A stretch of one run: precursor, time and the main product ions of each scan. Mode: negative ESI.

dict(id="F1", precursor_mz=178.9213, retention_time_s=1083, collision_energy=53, mz=np.array([54.1709,57.9757,58.2404,166.7243]), ab=np.array([60,100,61,60]))

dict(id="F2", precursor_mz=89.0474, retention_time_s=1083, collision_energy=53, mz=np.array([71.0139,72.9933,87.0095]), ab=np.array([100,18,54]))

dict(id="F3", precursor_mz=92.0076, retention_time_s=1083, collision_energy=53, mz=np.array([58.1989]), ab=np.array([100]))

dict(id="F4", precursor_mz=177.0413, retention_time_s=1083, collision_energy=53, mz=np.array([55.4110,63.7304,67.0972,69.3777,83.4871,88.4388,91.9727,116.4741,130.7847,147.4624,154.2098,165.2435]), ab=np.array([86,72,75,75,89,81,77,93,88,81,100,73]))

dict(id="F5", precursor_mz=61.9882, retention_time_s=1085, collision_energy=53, mz=np.array([61.9883]), ab=np.array([100]))

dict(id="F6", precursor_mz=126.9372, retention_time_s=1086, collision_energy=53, mz=np.array([51.0992,58.1963,61.0244,74.1423,82.9466,90.0010,103.5939,113.6613,122.4804,124.3263]), ab=np.array([53,61,57,67,100,66,70,72,71,69]))

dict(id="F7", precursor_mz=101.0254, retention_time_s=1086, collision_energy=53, mz=np.array([56.6214,56.7781,57.6843,59.0138,63.2725,73.0294,76.8652,85.9750,90.3272]), ab=np.array([63,63,66,68,72,100,74,61,83]))

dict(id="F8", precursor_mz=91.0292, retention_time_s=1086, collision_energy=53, mz=np.array([54.6396,58.4956,78.0951,80.5407,81.2308,86.0448,87.3569,91.0296]), ab=np.array([28,30,30,25,29,31,28,100]))

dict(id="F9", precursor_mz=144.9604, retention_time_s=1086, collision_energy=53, mz=np.array([56.1024,64.2158,73.5589,83.9573,97.3334,116.2876]), ab=np.array([72,91,81,88,75,100]))

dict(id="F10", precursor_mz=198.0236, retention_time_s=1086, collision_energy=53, mz=np.array([67.2444,155.7315]), ab=np.array([100,91]))

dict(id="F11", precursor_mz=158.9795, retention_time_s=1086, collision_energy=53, mz=np.array([57.9144,102.9899,118.1430,139.9627]), ab=np.array([74,100,87,85]))

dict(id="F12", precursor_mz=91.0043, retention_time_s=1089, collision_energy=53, mz=np.array([57.8880,70.9140,84.8645]), ab=np.array([88,91,100]))

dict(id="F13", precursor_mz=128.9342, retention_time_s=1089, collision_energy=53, mz=np.array([51.8303,63.2517,67.4694,74.3596,82.5201,84.2358,84.9438,87.9891,106.2927,121.7659,126.5177]), ab=np.array([27,31,38,34,38,36,100,35,36,39,41]))

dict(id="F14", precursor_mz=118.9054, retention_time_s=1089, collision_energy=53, mz=np.array([53.3819,64.3609,75.9187,97.4626]), ab=np.array([81,91,94,100]))

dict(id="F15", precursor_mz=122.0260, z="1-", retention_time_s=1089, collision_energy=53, mz=np.array([61.9882,63.0837,94.0310,98.9629,109.1441,122.0260]), ab=np.array([100,37,58,36,48,71]))

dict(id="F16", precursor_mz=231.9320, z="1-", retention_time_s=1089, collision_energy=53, mz=np.array([51.0417,58.2744,71.8307,75.8332,103.1867,111.9378,113.8292,190.9202]), ab=np.array([72,71,88,85,100,86,78,94]))

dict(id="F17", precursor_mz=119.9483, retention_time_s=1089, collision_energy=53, mz=np.array([59.9603,61.9882]), ab=np.array([18,100]))

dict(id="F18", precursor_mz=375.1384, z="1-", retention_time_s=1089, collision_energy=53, mz=np.array([51.8396,59.2034,59.6059,61.2589,62.9404,77.7291,110.3869,111.7540,338.1209,360.7783]), ab=np.array([67,79,66,67,69,82,75,79,84,100]))

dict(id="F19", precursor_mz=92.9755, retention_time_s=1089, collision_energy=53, mz=np.array([50.9151,61.5554,75.3266,82.6837]), ab=np.array([100,94,88,93]))

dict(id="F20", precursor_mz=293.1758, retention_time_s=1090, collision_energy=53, mz=np.array([59.0207,91.9733,91.9784,238.2876]), ab=np.array([69,100,74,91]))

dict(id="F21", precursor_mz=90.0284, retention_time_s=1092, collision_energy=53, mz=np.array([52.1966,57.8939,72.5042,88.0130,90.0284]), ab=np.array([4,3,4,5,100]))

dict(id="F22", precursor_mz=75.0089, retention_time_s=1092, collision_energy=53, mz=np.array([51.5319,61.9761,75.0090]), ab=np.array([7,8,100]))

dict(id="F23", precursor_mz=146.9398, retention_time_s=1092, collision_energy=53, mz=np.array([61.9883,87.9258,89.0251,91.9740]), ab=np.array([100,5,4,5]))

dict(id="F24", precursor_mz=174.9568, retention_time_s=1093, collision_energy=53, mz=np.array([90.9721,93.0672,118.9677,146.9625]), ab=np.array([97,27,100,95]))

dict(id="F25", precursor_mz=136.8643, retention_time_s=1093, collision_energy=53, mz=np.array([75.5299,85.3937,88.1382,90.7969,93.0355,98.7042,103.5647,116.3796,117.6125,126.1175,129.7106,136.8641]), ab=np.array([22,28,24,23,100,27,26,25,25,23,24,98]))

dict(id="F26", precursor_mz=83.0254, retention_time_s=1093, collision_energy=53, mz=np.array([58.9468,60.2733,67.8996,83.0256]), ab=np.array([29,29,28,100]))

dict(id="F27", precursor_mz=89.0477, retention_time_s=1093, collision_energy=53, mz=np.array([71.0139,87.0094]), ab=np.array([100,69]))

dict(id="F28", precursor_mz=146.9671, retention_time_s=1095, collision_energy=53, mz=np.array([53.6628,61.9883,67.5834,72.5264,83.5434,87.9261,95.2776,100.5360,114.5958]), ab=np.array([4,100,3,4,4,9,4,4,4]))

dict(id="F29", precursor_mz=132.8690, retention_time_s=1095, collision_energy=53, mz=np.array([61.0217,62.9235,70.0892,132.8694]), ab=np.array([8,8,8,100]))

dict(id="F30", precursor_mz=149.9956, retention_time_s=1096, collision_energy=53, mz=np.array([57.4863,63.4595,68.3663,70.4920,75.5621,101.9010,102.7609,125.7812]), ab=np.array([92,81,92,97,100,88,82,89]))

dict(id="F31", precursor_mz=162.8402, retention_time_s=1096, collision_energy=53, mz=np.array([117.0788,152.9776,162.8401]), ab=np.array([44,51,100]))

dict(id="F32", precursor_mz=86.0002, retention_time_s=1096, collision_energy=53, mz=np.array([56.0136,58.6948,76.7435,83.6506,86.0000]), ab=np.array([48,57,53,66,100]))

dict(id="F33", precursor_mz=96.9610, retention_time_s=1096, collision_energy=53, mz=np.array([52.8145,55.3912,78.9593,79.9578,96.9610]), ab=np.array([7,6,43,38,100]))

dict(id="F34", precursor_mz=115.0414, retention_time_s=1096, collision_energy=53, mz=np.array([58.7967,70.3639,75.6446,85.4389,88.4869,96.1156]), ab=np.array([86,82,89,100,85,92]))

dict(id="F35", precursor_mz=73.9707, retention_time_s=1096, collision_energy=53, mz=np.array([51.5136,64.6578]), ab=np.array([87,100]))

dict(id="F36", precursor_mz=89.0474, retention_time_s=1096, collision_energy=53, mz=np.array([71.0139,72.9930,87.0095]), ab=np.array([100,20,50]))

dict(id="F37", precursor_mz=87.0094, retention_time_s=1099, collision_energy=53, mz=np.array([63.2574,76.2508,81.8443,87.0093]), ab=np.array([14,16,16,100]))

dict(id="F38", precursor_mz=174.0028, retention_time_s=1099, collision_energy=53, mz=np.array([53.2800,61.9882,63.6344,66.8056,69.9688,85.1204,88.2906,106.4603,138.2169]), ab=np.array([4,100,5,4,5,5,4,5,4]))

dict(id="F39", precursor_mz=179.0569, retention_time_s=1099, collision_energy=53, mz=np.array([57.9754,59.9776,63.0925,83.9316,121.8803]), ab=np.array([100,35,34,36,37]))

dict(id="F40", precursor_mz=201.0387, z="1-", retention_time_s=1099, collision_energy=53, mz=np.array([89.0250,95.8736,129.0901,151.0487]), ab=np.array([100,18,18,17]))

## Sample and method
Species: Rattus norvegicus
MS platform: Thermo Q Exactive Orbitrap
Treatment: vehicle (saline)
Health: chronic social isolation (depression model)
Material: serum
Time: 3 weeks treatment
Run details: group: Chronic social isolation; chromatography: HILIC; SeQuant ZIC-HILIC (150 x 2.1mm,5um)
Title: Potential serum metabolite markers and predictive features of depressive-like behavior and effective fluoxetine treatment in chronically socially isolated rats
